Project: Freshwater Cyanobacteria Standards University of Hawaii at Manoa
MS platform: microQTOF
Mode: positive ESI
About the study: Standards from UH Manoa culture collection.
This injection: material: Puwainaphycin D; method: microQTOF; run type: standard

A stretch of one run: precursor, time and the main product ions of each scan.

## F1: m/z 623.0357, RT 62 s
m/z	intensidade
267.9461	17
269.9439	17
289.9468	15
331.9565	26
351.9608	18
393.9720	37
413.9797	25
455.9900	25
475.9931	37
477.9901	46
540.0069	100
541.0086	16
558.0187	41
623.0347	64

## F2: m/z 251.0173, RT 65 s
m/z	intensidade
166.0628	5
173.0060	6
174.0154	15
188.0418	5
200.0273	5
201.0270	17
202.0337	12
203.0225	25
214.0398	5
215.0399	15
217.0438	5
235.9938	100
236.9960	20
237.9937	62

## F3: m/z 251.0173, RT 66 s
m/z	intensidade
166.0596	5
173.0060	5
176.0121	6
180.0776	10
181.0779	6
201.0251	21
203.0163	10
213.0152	5
215.0409	14
218.0457	5
235.9952	100
236.9948	15
237.9900	50
251.0180	12

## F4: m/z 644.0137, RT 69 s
m/z	intensidade
255.1526	13
272.9138	15
295.0817	11
308.1665	14
311.9379	12
390.0766	14
458.9596	12
476.9875	12
478.1661	12
601.3752	12
602.0192	100
617.9645	16
619.9813	19
622.3140	13

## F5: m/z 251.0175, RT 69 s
m/z	intensidade
165.0480	7
166.0596	10
174.0160	18
176.0036	7
180.0776	9
181.0798	14
184.9776	10
201.0247	27
203.0214	27
215.0432	12
217.0438	11
235.9942	100
236.9934	43
237.9910	79

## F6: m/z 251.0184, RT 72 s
m/z	intensidade
166.0549	7
174.0127	17
175.0072	9
179.0611	7
201.0229	51
203.0281	13
208.9800	10
215.0421	36
216.0495	11
217.0495	12
234.9743	10
235.9926	100
236.9959	24
237.9885	89

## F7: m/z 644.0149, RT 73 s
m/z	intensidade
261.0718	24
268.9896	22
288.9697	39
351.2952	23
373.9678	47
376.8455	24
397.7433	22
455.9874	28
501.1425	26
538.0025	22
571.7664	24
582.0251	26
602.0261	100
603.0178	44

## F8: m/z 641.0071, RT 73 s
m/z	intensidade
251.9857	18
262.0203	19
268.9233	18
305.0858	19
354.2765	19
355.8860	16
397.9468	17
455.9856	33
473.7437	20
501.9742	23
510.7059	17
518.0015	27
582.0294	20
602.0222	100

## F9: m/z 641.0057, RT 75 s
m/z	intensidade
245.9410	24
270.9627	22
288.9383	21
290.8484	22
319.8115	24
329.2159	21
415.6886	23
519.9962	21
540.0071	22
542.0018	25
583.0245	20
602.0256	100
603.0353	23
619.9604	22

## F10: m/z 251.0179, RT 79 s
m/z	intensidade
166.0514	6
174.0219	12
184.9776	6
201.0277	25
203.0233	8
206.9651	6
210.9734	6
215.0423	32
216.0468	9
234.9754	6
235.9935	100
236.9987	22
237.9917	74
238.9871	8

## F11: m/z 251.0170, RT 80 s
m/z	intensidade
166.0559	11
174.0181	8
200.0112	9
200.9208	5
201.0285	35
215.0417	9
216.0402	6
217.0409	6
220.9680	6
234.9797	9
235.9940	100
237.0028	11
237.9929	56
238.9905	7

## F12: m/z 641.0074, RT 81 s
m/z	intensidade
229.9261	17
393.0029	15
398.9601	19
474.7988	15
521.9949	17
551.7933	15
561.2672	15
579.9502	27
582.0121	30
602.0280	100
603.0115	21
617.9486	17
619.9540	15
629.8744	15

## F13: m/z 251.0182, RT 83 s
m/z	intensidade
174.0210	5
175.0240	6
184.9776	12
200.0183	7
201.0267	39
209.9632	5
215.0387	24
216.0412	8
231.0390	5
234.9797	6
235.9948	100
236.9939	12
237.9900	52
238.7666	6

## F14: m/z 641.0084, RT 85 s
m/z	intensidade
270.9377	14
403.2927	15
408.7130	20
417.9792	18
422.1992	14
425.1383	16
470.2261	18
518.0203	16
562.0178	35
582.0152	31
602.0251	100
603.0276	18
618.9473	17
637.9943	13

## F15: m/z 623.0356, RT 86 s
m/z	intensidade
267.9471	21
269.9410	18
289.9463	16
331.9549	24
351.9621	16
393.9717	33
413.9785	25
415.9749	19
455.9890	30
475.9938	44
477.9919	41
540.0078	100
558.0177	39
623.0358	79

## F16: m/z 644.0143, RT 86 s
m/z	intensidade
287.9423	24
331.9628	26
352.9339	39
393.9766	34
460.9693	25
467.2313	24
498.3637	41
518.0097	52
562.0148	32
570.7760	31
602.0249	100
603.0292	35
619.9705	28
637.9901	46

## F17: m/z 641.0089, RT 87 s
m/z	intensidade
247.9846	14
290.9378	14
362.9071	14
392.9397	13
393.1672	14
393.9892	16
455.9954	15
517.9898	15
538.0247	16
562.0012	18
582.0080	14
602.0239	100
619.9651	19
623.8097	14

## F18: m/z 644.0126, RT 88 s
m/z	intensidade
247.9344	27
270.9272	25
278.0982	23
316.9566	36
394.8754	23
394.9641	23
477.9988	32
517.9988	31
521.8585	22
540.0125	23
582.0109	27
594.7810	32
602.0293	100
619.9746	23

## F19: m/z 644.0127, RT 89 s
m/z	intensidade
270.9901	23
288.0072	24
290.1097	23
304.9745	27
309.9596	24
383.0457	26
390.1899	25
402.2053	26
490.2430	24
518.0119	25
534.7665	23
582.0292	23
602.0237	100
639.9843	23

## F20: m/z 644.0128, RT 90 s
m/z	intensidade
254.9287	26
357.8730	26
374.7078	25
393.9594	33
440.9630	25
455.9824	24
477.9849	23
518.0067	46
540.0070	31
558.9740	24
582.0028	24
602.0258	100
622.0278	25
639.9650	48

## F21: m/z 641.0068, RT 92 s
m/z	intensidade
186.9857	16
311.9491	16
312.9294	34
330.9415	17
391.9655	26
435.9976	18
478.7796	16
480.9999	16
488.9172	22
518.0152	26
542.0048	20
582.0282	32
591.8154	18
602.0301	100

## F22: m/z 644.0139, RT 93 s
m/z	intensidade
240.0092	18
242.0776	21
249.9660	20
250.9400	21
311.9379	28
357.8368	23
423.7593	26
500.0016	20
517.9922	49
539.9954	20
544.8077	19
582.0141	23
602.0215	100
603.0302	40

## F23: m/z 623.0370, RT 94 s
m/z	intensidade
267.9455	12
269.9419	14
289.9490	21
331.9557	22
351.9635	15
393.9715	28
413.9793	18
415.9765	14
455.9905	29
475.9973	30
477.9920	36
540.0082	100
558.0175	34
623.0356	74

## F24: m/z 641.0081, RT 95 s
m/z	intensidade
210.9178	13
288.9383	10
289.9360	11
297.9906	15
373.9678	13
455.9843	17
499.9873	10
522.9949	12
535.9317	11
544.0491	10
582.0234	21
583.0245	12
599.9450	11
602.0211	100

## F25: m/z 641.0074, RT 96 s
m/z	intensidade
307.9987	22
311.0154	23
451.9265	21
455.9874	25
477.9988	20
517.9995	20
519.1680	18
538.0452	23
541.0054	24
562.0042	24
578.7380	25
582.0121	59
602.0237	100
619.9793	19

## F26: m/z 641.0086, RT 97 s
m/z	intensidade
258.0013	19
350.0776	23
351.0563	17
361.1606	21
395.0021	20
436.9831	29
479.9900	21
518.0110	33
538.6357	19
582.0151	29
602.0281	100
611.4214	21
619.9741	27
637.9686	24

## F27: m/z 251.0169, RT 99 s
m/z	intensidade
165.0555	9
166.0596	8
176.0036	7
201.0264	27
202.9589	9
203.0225	7
204.0319	7
209.9746	8
210.9734	7
215.0448	8
216.0495	6
235.9942	100
236.9940	31
237.9912	94

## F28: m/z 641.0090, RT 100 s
m/z	intensidade
254.9336	14
358.1866	17
385.2195	13
441.2442	15
455.9999	19
505.2894	13
518.0037	27
520.0370	13
562.0225	20
599.9653	14
602.0264	100
603.0375	29
619.9524	18
637.9649	27

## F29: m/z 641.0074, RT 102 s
m/z	intensidade
271.9353	23
277.8538	25
518.0026	30
519.9962	27
543.0237	30
562.0253	34
562.2794	25
570.2736	27
582.0089	53
599.9786	23
601.2971	32
601.8130	31
602.0323	100
603.0412	32

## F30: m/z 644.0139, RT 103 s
m/z	intensidade
236.0264	17
276.0927	22
299.0369	17
337.0459	17
345.1100	21
371.9695	22
432.0136	19
456.2597	19
536.8618	17
541.9992	23
582.0182	17
598.3776	19
602.0194	100
639.9705	26

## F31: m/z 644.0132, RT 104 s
m/z	intensidade
282.0774	20
288.9274	20
297.0450	19
322.1756	28
324.0663	21
331.9512	26
428.7076	19
517.9981	36
537.9915	20
541.9907	22
562.0195	31
602.0212	100
620.1691	20
639.9762	47

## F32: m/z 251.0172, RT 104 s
m/z	intensidade
165.0508	9
174.0135	17
180.0690	7
181.0712	15
201.0255	24
208.9783	10
215.0424	20
216.0462	16
219.0487	7
234.9895	9
235.9946	100
236.9945	24
237.9958	75
238.9784	6

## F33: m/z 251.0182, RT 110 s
m/z	intensidade
166.0562	15
174.0100	16
201.0279	17
202.0337	8
203.0225	14
207.9751	7
208.9875	7
215.0414	23
216.0463	9
218.0467	12
234.9895	7
235.9909	100
236.9930	11
237.9922	46

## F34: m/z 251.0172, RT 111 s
m/z	intensidade
165.0590	4
174.0152	12
184.9863	4
201.0342	7
203.0225	14
208.9875	6
210.9919	4
215.0388	33
216.0425	7
217.0424	7
218.0526	6
235.9956	100
236.9951	21
237.9934	45

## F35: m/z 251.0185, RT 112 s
m/z	intensidade
173.0179	5
174.0252	8
181.0969	5
191.0167	6
201.0231	25
208.9825	5
215.0391	20
216.0297	6
218.0906	5
235.9926	100
236.9945	7
237.7513	6
237.9913	83
238.9932	7

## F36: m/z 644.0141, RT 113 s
m/z	intensidade
222.1256	24
320.0738	24
327.1489	30
334.1382	24
338.1000	27
372.0841	25
409.2205	25
431.2190	27
455.9901	36
518.0001	27
566.7777	25
601.3103	33
602.0291	100
603.0285	30

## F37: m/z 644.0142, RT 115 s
m/z	intensidade
386.1960	29
392.1314	25
401.2216	25
438.2366	27
440.0800	29
451.2221	27
491.2315	25
517.9988	57
518.2243	36
553.7716	30
582.0200	27
597.4736	25
602.0334	100
603.0438	25

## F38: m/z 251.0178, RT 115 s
m/z	intensidade
165.0478	4
166.0553	9
176.0050	5
201.0262	21
202.0246	6
203.0256	12
209.9680	5
210.9782	5
215.0508	14
216.0436	5
217.0532	6
235.9942	100
237.0009	10
237.9914	72

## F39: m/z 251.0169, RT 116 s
m/z	intensidade
166.0549	5
174.0171	14
176.0162	5
184.9863	4
200.0229	8
201.0277	21
203.0253	10
204.0287	5
209.9841	5
215.0403	16
216.0402	7
235.9938	100
237.0008	14
237.9911	87

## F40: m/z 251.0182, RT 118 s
m/z	intensidade
165.0426	4
166.0571	8
173.0144	5
174.0100	8
184.9950	4
201.0260	12
203.0265	4
208.9875	4
215.0414	12
216.0511	5
217.0438	6
235.9930	100
236.9959	15
237.9920	61

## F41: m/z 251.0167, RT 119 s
m/z	intensidade
166.0630	5
174.0136	18
180.1803	7
181.0774	7
201.0231	15
202.0246	14
203.0233	18
215.0429	19
216.0488	26
217.0338	15
235.9949	92
236.9972	21
237.9909	100
238.9972	6

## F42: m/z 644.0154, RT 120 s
m/z	intensidade
294.9394	38
329.6788	26
336.8995	29
366.1932	29
371.9735	26
382.1230	31
395.9655	27
452.0891	26
458.7412	26
582.0164	55
582.9937	34
602.0247	100
621.9531	28
639.9614	28

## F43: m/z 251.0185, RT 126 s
m/z	intensidade
166.0565	4
174.0153	14
175.0156	7
197.9681	4
200.0207	5
201.0243	20
202.0193	9
204.0228	4
215.0377	10
216.0465	5
235.9942	100
236.9903	14
237.9922	51
251.0148	13

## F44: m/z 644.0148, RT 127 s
m/z	intensidade
228.0067	15
244.1449	15
271.0951	13
292.9286	13
336.0753	13
518.0009	14
520.0060	13
521.9896	18
522.2663	15
582.0240	15
602.0178	100
619.9688	18
624.8132	15
639.9678	13

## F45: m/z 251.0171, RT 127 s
m/z	intensidade
166.0432	5
174.0171	15
176.0158	5
184.9950	4
201.0302	14
203.0252	9
208.9826	8
209.9839	4
215.0391	7
216.0577	18
234.9895	4
235.9942	100
236.9934	25
237.9899	51

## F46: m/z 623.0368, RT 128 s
m/z	intensidade
267.9467	18
269.9413	16
287.9500	15
289.9464	20
331.9568	24
351.9636	16
393.9714	38
413.9783	27
455.9882	30
475.9930	42
477.9926	40
540.0081	100
558.0175	45
623.0375	75

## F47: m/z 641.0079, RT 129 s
m/z	intensidade
206.9834	15
328.1181	14
455.9874	23
493.8204	15
496.9843	18
537.9917	15
542.0051	17
543.0237	15
582.0198	48
589.8011	15
602.0253	100
603.0334	14
619.9575	23
622.0492	16

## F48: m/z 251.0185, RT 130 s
m/z	intensidade
176.0121	7
183.0666	7
189.0347	11
190.0313	8
200.0234	7
201.0238	11
203.0233	15
208.9852	10
215.0380	26
219.0299	8
235.9940	100
236.9958	35
237.9881	93
238.9906	16

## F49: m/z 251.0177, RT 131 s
m/z	intensidade
165.0476	4
166.0577	7
175.0325	3
195.9821	3
201.0237	10
214.0305	3
215.0399	15
216.0475	9
217.0457	3
218.0396	3
235.9935	100
236.9949	8
237.9895	39
251.0152	5

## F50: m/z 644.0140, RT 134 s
m/z	intensidade
278.1726	16
301.1571	17
306.9927	16
318.0811	16
335.0244	17
393.6983	20
481.0419	18
499.9873	18
502.3705	18
508.2024	18
562.0074	26
582.0195	17
599.9662	22
602.0233	100

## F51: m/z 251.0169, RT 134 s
m/z	intensidade
135.8297	5
165.0426	5
178.0816	5
201.0225	18
202.0290	5
203.0225	9
215.0357	12
216.0433	9
217.0381	8
235.9949	100
236.9943	13
237.9921	80
238.9955	7
251.0209	5

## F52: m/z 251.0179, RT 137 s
m/z	intensidade
174.0135	17
182.0762	4
200.0183	4
201.0220	18
202.0284	5
208.9850	10
209.9746	4
210.9794	4
215.0388	15
216.0492	5
234.9926	4
235.9940	100
236.9973	25
237.9913	55

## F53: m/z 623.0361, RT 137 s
m/z	intensidade
267.9460	19
269.9406	18
289.9471	18
331.9575	27
351.9623	18
393.9710	41
413.9784	23
415.9732	17
455.9877	30
475.9936	34
477.9922	40
540.0067	100
558.0193	38
623.0355	79

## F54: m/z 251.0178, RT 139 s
m/z	intensidade
166.0562	5
173.0144	5
174.0128	13
179.0663	5
184.9863	9
201.0273	14
209.9839	9
215.0428	24
216.0480	26
217.0352	7
234.9797	7
235.9924	100
236.9979	24
237.9940	62

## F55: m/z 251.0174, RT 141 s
m/z	intensidade
166.0563	15
174.0182	6
176.0084	8
184.9776	6
200.0163	8
201.0258	8
203.0212	11
215.0385	13
216.0420	18
235.9937	100
236.9982	17
237.9917	49
238.2350	8
238.9954	10

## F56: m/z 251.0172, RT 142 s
m/z	intensidade
166.0625	9
174.0165	15
175.0156	6
189.0484	6
201.0259	36
203.0200	6
210.9827	10
215.0465	18
216.0425	10
234.9895	6
235.9939	100
236.9946	6
237.9906	54
251.0203	5

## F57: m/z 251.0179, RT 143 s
m/z	intensidade
181.0712	6
181.9730	6
200.0238	5
201.0255	26
202.0119	5
203.0280	6
208.9798	5
215.0409	7
234.9876	8
235.9942	100
236.9991	13
237.9929	61
238.9966	6
251.0152	5

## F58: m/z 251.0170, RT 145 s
m/z	intensidade
166.0543	5
174.0177	4
181.9816	7
201.0273	12
202.0320	8
203.0276	7
215.0436	14
216.0509	9
217.0388	4
221.0344	3
235.9947	100
236.9937	9
237.9883	43
239.9895	5

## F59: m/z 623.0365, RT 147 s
m/z	intensidade
245.9407	14
269.9417	15
289.9505	17
331.9579	17
351.9606	15
393.9732	27
413.9781	19
415.9750	16
455.9892	21
475.9971	28
477.9915	33
540.0077	100
558.0174	36
623.0359	61

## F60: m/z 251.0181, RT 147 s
m/z	intensidade
166.0552	6
172.9976	5
174.0142	27
179.0611	7
200.0183	8
201.0210	24
203.0225	6
207.9659	5
215.0445	16
216.0519	8
217.0322	9
235.9932	100
236.9957	8
237.9916	51

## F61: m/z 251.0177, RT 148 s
m/z	intensidade
165.0508	7
174.0163	10
181.9816	6
201.0205	15
208.9875	6
209.9746	10
210.9734	8
215.0424	21
216.0427	5
217.0372	16
235.9939	100
236.9926	12
237.9909	92
251.0187	13

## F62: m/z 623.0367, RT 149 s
m/z	intensidade
245.9403	17
267.9463	12
287.9475	13
331.9575	22
351.9609	15
393.9725	36
413.9792	24
415.9749	12
455.9896	23
475.9958	31
477.9919	36
540.0084	100
558.0184	37
623.0376	55

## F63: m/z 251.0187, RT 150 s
m/z	intensidade
166.0631	5
167.0715	7
174.0155	18
194.0149	6
200.0183	11
201.0300	20
201.2372	7
203.0252	10
215.0389	17
216.0455	12
217.0337	6
235.9944	100
236.9982	18
237.9931	69

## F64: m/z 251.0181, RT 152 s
m/z	intensidade
166.0432	4
174.0170	15
175.0072	6
182.9718	5
200.0183	5
201.0236	27
203.0240	9
215.0403	16
216.0466	6
217.0413	8
235.9938	100
236.9928	23
237.9937	57
251.0161	7

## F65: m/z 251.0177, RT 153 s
m/z	intensidade
166.0596	5
174.0144	8
176.0121	6
181.0969	7
201.0267	15
209.9760	9
210.9777	6
215.0440	9
217.0574	7
234.9952	5
235.9929	100
237.0019	21
237.9933	49
248.9995	6

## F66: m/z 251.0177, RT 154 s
m/z	intensidade
174.0176	11
188.0331	5
201.0269	15
202.0300	9
203.0254	7
208.9875	5
210.9711	9
215.0410	21
216.0536	7
235.9929	100
236.9982	23
237.9918	52
249.0049	4
251.0183	8

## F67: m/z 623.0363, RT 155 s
m/z	intensidade
267.9441	15
269.9434	18
289.9463	18
331.9573	26
351.9624	17
393.9734	44
413.9804	24
415.9794	15
455.9901	36
475.9934	37
477.9926	40
540.0067	100
558.0189	40
623.0359	73

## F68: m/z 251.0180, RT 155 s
m/z	intensidade
165.0426	5
166.0495	6
174.0192	13
180.0731	4
201.0235	27
215.0405	18
216.0495	4
217.0438	5
226.9299	5
234.9895	4
235.9944	100
237.0007	23
237.9904	50
238.9900	12

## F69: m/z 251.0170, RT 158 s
m/z	intensidade
165.0590	6
166.0552	8
174.0091	5
175.0194	6
201.0252	20
203.0214	8
207.9751	6
215.0362	6
217.0345	6
218.0404	5
235.9942	100
236.9955	19
237.9922	50
251.0173	7

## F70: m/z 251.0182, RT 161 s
m/z	intensidade
164.0043	4
166.0514	7
174.0135	13
175.0258	4
181.0798	4
201.0283	12
208.9865	8
215.0454	6
216.0487	7
217.0493	4
235.9943	100
236.9933	7
237.9917	61
238.9932	4

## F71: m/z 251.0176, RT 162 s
m/z	intensidade
174.0173	11
176.0144	10
181.0832	6
183.9733	5
200.0183	10
201.0280	8
203.0173	4
215.0401	29
220.0121	5
235.9966	100
236.9912	15
237.9933	54
238.9936	8
251.0192	14

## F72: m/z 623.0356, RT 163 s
m/z	intensidade
267.9467	13
274.9372	14
289.9470	20
331.9569	18
351.9603	14
393.9733	39
413.9785	25
415.9737	18
455.9907	24
475.9944	32
477.9926	42
540.0078	100
558.0168	39
623.0353	62

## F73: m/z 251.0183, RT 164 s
m/z	intensidade
165.0567	9
166.0596	6
174.0134	6
201.0248	19
203.0271	5
210.9734	10
215.0397	13
216.0439	6
217.0416	7
218.0476	8
235.9933	100
236.9886	6
237.9916	72
251.0173	24

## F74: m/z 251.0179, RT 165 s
m/z	intensidade
166.0678	5
174.0135	10
181.9816	6
182.9890	5
200.0183	7
201.0255	18
203.0215	11
208.9802	10
215.0377	18
215.9652	5
216.0464	13
235.9932	100
236.9960	17
237.9942	35

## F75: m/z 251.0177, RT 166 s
m/z	intensidade
165.0508	8
173.0060	10
174.0089	5
176.0121	9
181.1570	5
200.0093	5
201.0253	17
203.0263	7
208.9809	5
215.0416	14
217.0471	7
235.9950	100
236.9917	19
237.9912	44

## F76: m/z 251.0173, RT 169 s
m/z	intensidade
166.0551	6
174.0169	8
175.0156	6
181.0798	11
190.0137	6
201.0222	32
203.0276	10
215.0379	21
216.0481	13
217.0396	11
235.9959	94
236.9926	21
237.9917	100
238.9982	8

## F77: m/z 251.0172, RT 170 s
m/z	intensidade
166.0514	5
181.9730	4
182.0762	4
182.9804	4
200.0217	6
201.0239	13
202.0284	8
209.9839	4
215.0415	25
216.0462	9
235.9938	100
236.9942	12
237.9913	67
251.0167	7

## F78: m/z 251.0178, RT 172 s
m/z	intensidade
174.0099	16
200.0183	13
201.0269	30
202.0250	7
203.0225	13
208.9831	11
215.0401	19
216.0473	17
217.0539	7
234.9873	19
235.9938	100
236.9948	36
237.9881	55
238.9999	10

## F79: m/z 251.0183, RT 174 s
m/z	intensidade
167.0550	6
174.0146	7
175.0072	5
176.0121	9
185.9933	5
201.0236	29
203.0238	8
208.9783	14
215.0368	27
216.0509	9
235.9943	100
236.9932	14
237.9946	69
251.0190	17

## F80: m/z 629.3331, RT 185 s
m/z	intensidade
300.1222	21
315.6899	35
316.1889	26
324.6889	100
325.1880	46
501.2667	21
501.7707	22
532.2943	22
573.3181	59
573.8204	48
582.3223	23
604.3398	71
604.8417	70
605.3406	34

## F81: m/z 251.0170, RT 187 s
m/z	intensidade
165.0508	11
174.0220	10
176.9944	3
201.0220	20
202.0302	6
203.0205	13
212.0078	3
215.0362	32
218.0524	4
235.9952	100
237.0061	9
237.9893	43
238.9988	4
249.0095	4

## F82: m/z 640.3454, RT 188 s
m/z	intensidade
218.0875	17
379.2968	18
408.2234	21
557.7991	20
591.3239	17
600.3196	33
600.8271	28
602.0245	21
613.3256	18
621.3254	28
621.8338	27
622.3366	81
622.8425	100
623.3425	19

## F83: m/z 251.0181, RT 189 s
m/z	intensidade
166.0596	5
174.0112	6
185.0001	5
188.0331	5
201.0242	8
203.0225	6
208.9875	9
215.0408	18
216.0439	5
221.0344	5
235.9945	100
236.9938	15
237.9912	72
251.0172	12

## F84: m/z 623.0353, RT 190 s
m/z	intensidade
269.9437	17
287.9529	16
289.9513	15
331.9568	24
393.9679	41
413.9781	29
415.9738	27
455.9885	29
475.9937	35
477.9913	39
540.0058	100
541.0087	17
558.0160	47
623.0359	82

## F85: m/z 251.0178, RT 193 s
m/z	intensidade
174.0113	6
180.0690	5
182.9890	5
201.0218	21
202.0298	6
215.0418	17
216.0538	12
217.0311	5
218.0434	9
225.9994	5
235.9932	100
237.0011	14
237.9909	43
251.0173	16

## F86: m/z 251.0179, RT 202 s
m/z	intensidade
162.0347	7
166.0494	9
174.0175	16
201.0244	25
202.0156	8
203.0284	11
208.9783	11
215.0331	25
216.0485	16
217.0409	15
235.9925	92
236.9996	20
237.9914	100
251.0152	13

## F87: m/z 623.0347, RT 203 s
m/z	intensidade
269.9469	14
289.9470	13
331.9543	28
351.9601	13
373.9665	14
393.9714	31
413.9807	23
415.9756	20
455.9873	28
475.9977	33
477.9902	43
540.0070	100
558.0163	38
623.0342	66

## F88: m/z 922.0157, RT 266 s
m/z	intensidade
348.8948	5
413.9489	5
472.8423	6
566.9447	5
617.7902	5
677.2568	6
677.9859	18
719.6895	5
728.9021	6
790.0039	11
812.4878	6
861.9133	6
894.8987	6
922.0121	100

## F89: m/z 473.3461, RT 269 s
m/z	intensidade
306.1556	3
310.2402	5
311.1391	2
345.1337	3
378.3072	2
390.2981	4
391.2862	3
393.1925	3
439.0109	3
443.2148	2
466.8456	7
469.6734	2
471.3433	2
473.3448	100

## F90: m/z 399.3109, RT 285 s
m/z	intensidade
343.2061	7
353.4251	5
357.1499	12
359.1524	8
379.3121	11
391.9800	9
399.3089	100

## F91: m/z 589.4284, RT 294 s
m/z	intensidade
563.8526	1
581.6248	1
587.0842	1
587.1926	1
587.5497	51
589.4299	100
